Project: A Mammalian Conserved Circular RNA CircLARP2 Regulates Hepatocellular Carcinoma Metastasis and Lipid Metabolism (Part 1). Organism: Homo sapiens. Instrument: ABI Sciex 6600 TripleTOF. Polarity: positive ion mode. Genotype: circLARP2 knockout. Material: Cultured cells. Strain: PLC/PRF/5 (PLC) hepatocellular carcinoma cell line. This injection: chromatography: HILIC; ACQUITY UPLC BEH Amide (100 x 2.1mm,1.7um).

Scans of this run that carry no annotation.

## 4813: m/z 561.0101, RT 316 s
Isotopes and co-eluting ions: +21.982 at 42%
150.999 100
315.004 90
336.983 56
233.002 29
254.991 21
268.991 17
337.006 17
418.989 17
186.993 13
233.043 13
418.963 13
104.994 9
172.970 9
233.067 9
269.017 9
187.005 4
233.022 4
255.033 4
292.946 4
315.044 4
337.035 4
351.012 4

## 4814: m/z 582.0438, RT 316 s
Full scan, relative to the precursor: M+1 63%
336.050 100
172.032 40
254.038 14
104.996 7
186.995 7
269.003 7
540.253 7

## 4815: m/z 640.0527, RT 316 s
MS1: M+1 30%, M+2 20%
312.041 100
268.998 52
148.033 29
187.001 18
270.998 18
270.009 15
230.028 12
432.985 12
104.988 9
435.017 9
476.035 9
515.023 9
105.992 6
187.999 6
188.991 6
350.991 6
394.059 6
433.003 6
433.998 6
434.997 6
515.000 6
516.028 6

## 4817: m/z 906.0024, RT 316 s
269.001 100
432.991 66
515.023 65
351.007 20
597.017 19
187.003 17
867.018 17
516.037 13
597.047 13
679.009 13
680.049 13
760.998 13
761.025 13
761.060 13
784.993 13
866.951 13
270.004 10
434.012 10
558.048 10
679.045 10
679.060 10
702.996 10

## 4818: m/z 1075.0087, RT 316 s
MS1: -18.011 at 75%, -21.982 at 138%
747.003 100
911.003 74
829.025 54
596.999 49
665.046 44
515.026 42
747.030 39
664.981 33
678.994 33
842.993 33
992.982 33
433.003 26
514.985 26
747.072 26
843.022 26
911.088 26
268.994 20
583.005 20
664.959 20
760.982 20
843.058 20
911.118 20

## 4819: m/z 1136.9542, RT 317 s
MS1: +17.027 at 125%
1054.934 100
972.984 91
515.023 62
843.022 62
890.918 62
1136.957 62
432.997 49
597.023 49
1007.055 49
1055.039 49
269.008 37
514.991 37
596.999 37
760.982 37
761.056 37
842.977 37
843.054 37
890.893 37
924.998 37
1136.967 37
268.987 24
433.026 24

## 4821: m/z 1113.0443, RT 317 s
948.982 100
866.984 52
1030.995 47
784.974 29
702.974 8
620.978 4

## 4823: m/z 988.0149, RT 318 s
514.997 100
269.003 96
433.003 83
597.003 43
949.008 36
761.044 33
678.990 28
948.978 27
761.017 25
866.988 24
843.017 23
843.058 21
187.001 20
350.991 18
515.986 15
680.001 15
925.036 15
434.018 11
516.044 11
558.038 11
597.057 11
598.005 11

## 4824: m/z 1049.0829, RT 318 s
515.000 100
843.017 65
679.027 58
433.009 53
597.016 48
761.013 48
844.029 45
925.019 34
516.005 33
268.996 32
762.010 30
1007.041 30
845.014 29
926.011 25
680.023 25
681.017 25
1008.027 23
433.998 22
927.016 21
1009.049 20
597.995 19
516.995 17

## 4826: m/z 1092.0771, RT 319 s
846.043 100
764.028 93
928.026 82
763.011 57
762.033 46
845.038 43
599.009 37
844.009 35
681.024 29
927.012 28
679.998 27
600.014 27
682.022 26
1010.067 26
761.017 25
515.003 24
597.999 22
516.012 19
597.016 19
517.011 17
679.020 17
518.012 17

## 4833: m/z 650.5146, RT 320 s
268.993 100
186.993 94
104.991 64
538.976 58
292.960 50
374.956 35
620.981 35
456.954 31
539.962 27
269.997 26
621.979 24
457.967 18
128.954 12
188.001 12
621.937 12
105.995 9
433.002 7
293.959 6
293.973 6
433.023 6
457.946 6
622.964 6

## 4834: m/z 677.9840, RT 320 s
104.989 100
186.997 100
268.998 100
186.983 67
594.975 67
269.990 33
349.999 33
350.033 33
431.994 33
432.021 33
433.002 33
512.926 33
535.992 33
594.906 33
594.944 33

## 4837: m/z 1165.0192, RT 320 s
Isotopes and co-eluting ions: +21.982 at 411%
1001.005 100
837.031 85
836.966 67
918.995 52
1104.999 52
1105.027 52
1105.060 52
268.992 41
515.017 41
679.031 41
919.064 41
941.013 41
1023.007 41
1023.066 41
1044.967 41
1082.996 41
1083.052 41
432.992 26
516.028 26
597.010 26
673.003 26
679.002 26

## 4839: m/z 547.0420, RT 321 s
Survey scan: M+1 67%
219.040 100
301.037 36
241.026 25
323.016 25
136.939 15
241.009 15
383.060 15
218.950 10
219.090 10
240.969 10
269.001 10
284.977 10
300.941 10
301.068 10
366.161 10
383.036 10
135.001 5
202.956 5
218.936 5
282.969 5
292.948 5
301.115 5

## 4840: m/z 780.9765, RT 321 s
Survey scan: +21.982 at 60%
284.975 100
268.987 80
433.000 60
494.038 60
620.957 60
702.982 60
202.974 40
366.992 40
448.979 40
515.007 40
535.024 40
620.999 40
702.952 40
120.969 20
186.980 20
432.980 20
434.004 20
451.971 20
456.982 20
515.033 20
530.998 20
538.935 20

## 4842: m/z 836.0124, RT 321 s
268.996 100
269.012 100
433.006 50
508.072 50
515.004 50
515.042 50
104.988 25
186.989 25
426.081 25
434.007 25
456.970 25
500.999 25
514.972 25
538.945 25
582.995 25
590.026 25
590.064 25
596.979 25
597.010 25
620.971 25
664.971 25
678.991 25

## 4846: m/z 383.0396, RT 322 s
219.036 100
160.001 16
201.011 11
219.079 5
241.007 5

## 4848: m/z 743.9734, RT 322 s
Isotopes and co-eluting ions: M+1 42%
269.003 100
186.990 42
104.989 20
644.930 15
726.939 15
726.976 15
292.956 10
432.998 10
433.015 10
562.942 10
702.971 10
726.897 10
726.957 10
727.905 10
128.948 5
350.997 5
538.994 5
602.110 5
620.937 5
620.965 5
644.890 5
644.947 5

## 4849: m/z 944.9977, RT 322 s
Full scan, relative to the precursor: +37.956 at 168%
268.992 100
284.966 100
515.008 100
366.968 50
432.966 50
432.989 50
448.947 50
514.976 50
530.953 50
785.002 50
866.940 50

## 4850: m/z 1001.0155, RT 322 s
514.992 100
755.037 100
433.018 60
515.008 60
673.003 60
754.964 60
837.032 60
837.048 60
268.990 40
508.969 40
508.998 40
590.986 40
695.046 40
836.938 40
836.979 40
859.047 40
919.026 40
269.008 20
350.997 20
426.981 20
448.967 20
531.011 20

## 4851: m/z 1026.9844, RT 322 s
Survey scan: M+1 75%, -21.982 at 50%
515.001 100
515.020 76
268.992 57
433.004 57
269.019 38
514.979 38
515.036 38
530.956 38
530.976 38
596.986 38
678.999 38
761.003 38
842.994 38
863.002 38
964.977 38
1007.007 38
284.968 19
284.982 19
350.984 19
448.967 19
448.994 19
515.974 19

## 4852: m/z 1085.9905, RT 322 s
433.024 100
1004.009 100
268.990 50
433.012 50
514.988 50
515.004 50
922.027 50
515.039 25
596.973 25
679.010 25
757.990 25
761.080 25
840.019 25
844.047 25
921.925 25
921.985 25
924.987 25
1001.036 25
1003.955 25
1004.044 25
1007.003 25
1007.056 25

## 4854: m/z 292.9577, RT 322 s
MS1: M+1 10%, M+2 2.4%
128.957 100
84.963 4
128.567 2

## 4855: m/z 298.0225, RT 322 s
134.015 100
128.956 25

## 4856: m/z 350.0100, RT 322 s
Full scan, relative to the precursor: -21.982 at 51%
156.016 100
124.931 34
216.994 34
238.963 34
104.995 17
238.971 17

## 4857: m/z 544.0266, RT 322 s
268.996 100
134.010 75
298.019 75
104.992 50
186.988 50
326.932 50
134.020 25
186.997 25
268.983 25
270.014 25
408.963 25

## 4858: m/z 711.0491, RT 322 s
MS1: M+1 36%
487.032 100
383.030 62
323.016 47
569.027 47
219.036 31
301.022 31
301.039 31
383.066 31
405.020 31
487.066 31
186.997 16
268.996 16
323.041 16
383.011 16
405.042 16
433.009 16
487.125 16
547.135 16
547.171 16
568.990 16
569.060 16

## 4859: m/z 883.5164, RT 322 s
515.008 100
433.012 55
678.992 44
269.001 41
596.990 41
760.995 32
843.027 28
761.038 21
679.043 19
433.042 15
350.989 11
351.007 11
843.092 11
186.997 8
782.021 8
864.021 8
514.947 7
144.929 4
292.956 4
351.018 4
390.981 4
456.971 4

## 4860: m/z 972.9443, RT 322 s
726.946 100
808.943 83
808.907 76
808.967 76
890.898 61
890.932 61
644.919 46
726.908 46
809.003 46
890.991 46
644.965 31
726.893 31
433.004 15
702.952 15
718.947 15
726.980 15
749.022 15
775.038 15
808.871 15
830.965 15
972.951 15

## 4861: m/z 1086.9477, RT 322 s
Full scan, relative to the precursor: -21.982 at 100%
515.011 100
922.953 100
758.930 67
840.956 67
922.988 67
1004.922 67
1004.971 67
268.987 33
350.994 33
433.024 33
514.982 33
840.923 33
922.889 33
922.915 33
923.039 33
925.016 33
1005.046 33
1086.941 33

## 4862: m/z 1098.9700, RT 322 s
934.963 100
948.988 100
934.933 60
1016.945 60
702.956 40
852.966 40
866.973 40
925.076 40
935.023 40
1016.985 40
1017.012 40
1030.970 40
433.007 20
514.979 20
515.020 20
516.009 20
524.970 20
678.999 20
784.979 20
842.982 20
843.027 20
853.008 20

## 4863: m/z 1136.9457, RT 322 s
1054.967 100
1054.903 92
972.942 73
1136.935 36
890.923 29
973.025 29
808.963 22
890.991 22
1013.949 22
269.013 15
515.004 15
808.899 15
808.935 15
891.032 15
1013.971 15
1095.979 15
268.987 7
432.992 7
516.016 7
596.997 7
598.017 7
644.962 7

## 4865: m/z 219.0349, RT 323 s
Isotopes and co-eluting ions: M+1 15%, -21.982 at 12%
104.014 100
62.000 50

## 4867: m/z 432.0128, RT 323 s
350.018 100
156.018 33
142.945 20
104.998 7
164.925 7
186.989 7
238.963 7
238.980 7
371.975 7
371.997 7

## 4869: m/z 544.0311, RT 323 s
298.021 100
134.020 73
104.995 29
186.997 29
268.985 29
298.006 29
408.960 29
298.052 15
408.931 15
430.953 15
490.935 15

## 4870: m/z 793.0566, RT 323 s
569.017 100
487.026 80
487.047 60
202.966 40
269.001 40
284.970 40
301.037 40
465.041 40
547.010 40
547.033 40
569.050 40
651.014 40
186.989 20
383.030 20
383.052 20
405.008 20
433.003 20
515.004 20
547.065 20
629.034 20
629.080 20
651.057 20

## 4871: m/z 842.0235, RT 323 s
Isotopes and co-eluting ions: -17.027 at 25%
618.009 100
700.001 61
535.990 33
269.010 25
432.013 17
453.974 17
514.010 17
515.001 17
699.967 17
781.993 17
782.009 17
186.991 8
268.987 8
351.010 8
432.027 8
514.029 8
594.959 8
596.005 8
597.034 8
606.988 8
616.054 8
678.065 8

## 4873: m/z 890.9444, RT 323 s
644.922 100
726.938 85
808.943 74
726.953 74
562.916 45
702.974 45
433.033 30
480.917 30
538.932 30
620.971 30
644.969 30
808.883 30
808.998 30
269.017 15
316.925 15
374.968 15
398.923 15
456.964 15
480.939 15
514.982 15
538.968 15
702.941 15

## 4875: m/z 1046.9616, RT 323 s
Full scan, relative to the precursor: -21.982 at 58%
882.951 100
800.961 74
964.954 71
866.977 65
882.988 64
636.946 39
702.971 39
718.958 39
784.951 39
800.893 39
949.014 39
965.020 39
964.924 39
965.002 39
433.003 26
515.001 26
538.951 26
554.975 26
620.968 26
621.017 26
718.928 26
784.974 26

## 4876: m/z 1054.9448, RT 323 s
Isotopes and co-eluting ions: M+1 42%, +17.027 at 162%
972.972 100
890.961 81
972.893 49
890.990 36
808.955 33
726.957 26
726.908 20
726.923 20
808.987 20
268.996 13
562.912 13
514.998 7
515.017 7
596.979 7
644.926 7
830.989 7
831.025 7
890.848 7
932.004 7

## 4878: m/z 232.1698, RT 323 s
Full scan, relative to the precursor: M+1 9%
161.080 100
160.074 75
232.167 75
133.088 50
146.060 50

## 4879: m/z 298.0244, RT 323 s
134.020 100

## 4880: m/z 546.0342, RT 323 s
371.992 100
372.013 50
382.024 50
382.041 50
453.983 50
454.001 50
156.011 25
282.983 25
300.001 25
300.033 25
364.010 25

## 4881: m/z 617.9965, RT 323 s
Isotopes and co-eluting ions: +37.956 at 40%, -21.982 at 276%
371.986 100
453.995 100
453.968 50
536.006 50
104.991 25
372.041 25
515.020 25
535.974 25
535.987 25

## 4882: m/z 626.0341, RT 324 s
268.999 100
104.994 88
298.031 81
187.001 52
268.982 52
512.930 52
134.016 26
244.954 26
408.929 26
408.946 26
430.930 26
432.995 26
490.944 26
490.957 26
512.975 26
594.938 26
216.018 13
350.991 13
433.006 13
462.040 13
490.975 13
572.918 13

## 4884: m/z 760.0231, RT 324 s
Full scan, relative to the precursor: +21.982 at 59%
618.013 100
535.993 46
432.004 40
536.026 32
432.030 24
514.035 24
699.993 24
700.016 24
104.992 16
186.991 16
268.982 16
349.997 16
453.998 16
454.010 16
513.997 16
596.046 16
432.974 8
433.003 8
453.974 8
595.987 8
676.935 8

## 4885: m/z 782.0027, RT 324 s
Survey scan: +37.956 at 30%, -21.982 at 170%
618.005 100
536.006 92
535.983 46
617.974 46
268.996 31
453.986 31
699.971 31
699.993 31
431.984 15
433.009 15
448.961 15
453.962 15
700.038 15

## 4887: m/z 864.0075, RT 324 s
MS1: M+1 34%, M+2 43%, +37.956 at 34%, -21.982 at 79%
618.023 100
700.030 84
536.000 51
699.982 51
782.001 51
782.024 51
269.006 34
432.980 34
536.026 34
700.064 34
433.009 17
453.968 17
514.985 17
532.988 17
535.970 17
699.923 17
782.052 17

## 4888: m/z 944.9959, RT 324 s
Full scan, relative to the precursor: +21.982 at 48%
269.001 100
186.997 67
433.001 67
448.964 67
514.995 67
515.011 67
515.030 67
530.992 67
284.975 33
433.015 33
448.985 33
530.959 33
597.038 33
612.985 33
616.051 33
617.052 33
678.973 33
718.936 33
784.971 33
823.060 33
866.952 33
882.942 33

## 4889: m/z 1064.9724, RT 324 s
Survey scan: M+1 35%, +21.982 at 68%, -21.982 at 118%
1004.934 100
818.941 66
840.984 66
922.936 66
922.979 66
1005.001 66
1004.970 65
736.986 53
840.943 53
900.988 53
818.969 40
433.012 26
654.967 26
737.002 26
758.961 26
818.913 26
900.929 26
900.950 26
923.026 26
268.999 13
572.051 13
572.084 13

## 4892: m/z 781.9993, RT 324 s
535.997 100
617.995 93
618.048 80
536.029 64
292.965 48
454.005 48
699.994 48
700.042 48
186.997 32
268.983 32
284.982 32
286.969 32
448.991 32
450.950 32
456.953 32
535.964 32
538.974 32
700.008 32
186.986 16
202.960 16
269.001 16
292.936 16

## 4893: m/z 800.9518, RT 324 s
554.949 100
472.926 69
268.992 52
308.941 52
456.971 52
472.984 52
539.000 52
636.936 52
636.975 52
268.983 35
269.017 35
308.929 35
432.998 35
473.012 35
494.022 35
494.044 35
538.971 35
555.005 35
620.958 35
718.985 35
186.984 17
292.941 17

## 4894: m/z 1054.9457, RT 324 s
890.965 100
972.964 97
808.935 58
1054.958 40
726.946 22
644.930 13
268.994 9
433.012 9
514.998 9
843.019 9
843.051 9
891.049 9
931.897 9
931.940 9
515.023 4
562.946 4
761.014 4
767.958 4
849.924 4
849.981 4
891.074 4
891.490 4

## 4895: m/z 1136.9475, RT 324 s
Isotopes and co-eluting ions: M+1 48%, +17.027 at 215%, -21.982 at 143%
972.968 100
1054.949 98
1136.940 60
890.940 48
890.911 35
808.951 30
808.927 16
726.920 12
726.961 12
1014.441 12
515.017 8
644.919 8
891.020 8
1013.958 8
1013.989 8
1095.952 8
268.990 4
432.986 4
514.976 4
644.947 4
842.962 4
912.986 4

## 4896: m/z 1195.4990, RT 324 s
948.979 100
1031.019 98
1031.976 90
866.981 70
1030.947 50
702.982 49
515.004 47
1112.964 43
1114.001 42
1113.035 41
784.987 39
867.027 38
950.019 38
785.010 35
702.949 29
1113.068 29
1113.954 29
433.015 23
867.995 23
1031.926 23
269.010 18
597.017 18

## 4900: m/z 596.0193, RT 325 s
432.019 100
350.005 80
268.994 21
311.989 21
104.987 10
120.956 10
160.021 10
186.993 10
269.006 10
371.986 10
430.679 10
453.972 10
453.990 10
454.011 10
512.921 10
512.959 10

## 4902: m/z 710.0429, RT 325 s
299.014 100
433.009 100
453.981 100
536.006 100
618.002 100
268.994 50
284.956 50
453.996 50
546.024 50
568.002 50
617.971 50
618.044 50

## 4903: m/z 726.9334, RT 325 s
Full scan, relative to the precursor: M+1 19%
562.929 100
480.939 95
398.909 39
316.913 36
644.930 22
268.999 14
480.973 14
128.944 7
186.990 7
234.911 7
269.015 7
561.190 7
644.976 7
645.001 7

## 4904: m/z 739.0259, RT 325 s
268.994 100
492.973 100
269.015 67
410.937 67
432.928 67
432.998 67
493.033 67
515.017 67
104.997 33
246.970 33
270.005 33
328.991 33
329.006 33
350.991 33
374.941 33
410.963 33
433.027 33
493.014 33
514.937 33
574.935 33
620.986 33

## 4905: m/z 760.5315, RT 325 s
433.007 100
269.001 71
515.011 53
351.002 11
597.031 5
186.995 4
104.995 2
